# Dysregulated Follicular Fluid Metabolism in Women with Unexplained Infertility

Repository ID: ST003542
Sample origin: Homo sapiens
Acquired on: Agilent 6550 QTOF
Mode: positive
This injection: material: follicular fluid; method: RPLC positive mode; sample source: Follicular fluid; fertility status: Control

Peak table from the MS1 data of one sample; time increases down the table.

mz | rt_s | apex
193.0833 | 50 | 3.6e2
370.7134 | 50 | 3.5e2
353.8232 | 50 | 3.4e2
129.0539 | 50 | 2.9e2
413.8342 | 50 | 2.9e2
135.0435 | 51 | 2.0e3
147.0449 | 51 | 1.4e3
149.0685 | 51 | 9.9e2
190.9437 | 51 | 5.9e2
198.1216 | 51 | 4.8e2
226.9080 | 51 | 3.3e2
663.4505 | 51 | 3.3e2
161.0387 | 51 | 3.3e2
193.9361 | 51 | 3.1e2
418.6592 | 51 | 3.1e2
258.9258 | 51 | 3.0e2
185.8822 | 51 | 2.7e2
100.0377 | 54 | 8.1e2
145.0458 | 54 | 7.0e2
160.0043 | 54 | 6.8e2
125.1059 | 54 | 6.6e2
144.9947 | 54 | 5.3e2
229.0110 | 54 | 4.7e2
233.1138 | 54 | 4.1e2
140.9623 | 54 | 4.1e2
196.1024 | 54 | 3.5e2
211.1305 | 54 | 3.3e2
197.1144 | 54 | 2.7e2
119.0481 | 55 | 8.4e2
266.0346 | 55 | 4.1e2
100.0505 | 55 | 3.7e2
173.9290 | 55 | 3.4e2
163.0734 | 56 | 9.9e2
166.0866 | 56 | 6.1e2
142.9601 | 56 | 4.6e2
194.9719 | 56 | 4.3e2
181.9316 | 56 | 3.7e2
353.7678 | 56 | 2.7e2
165.0521 | 57 | 5.8e2
103.0536 | 57 | 4.8e2
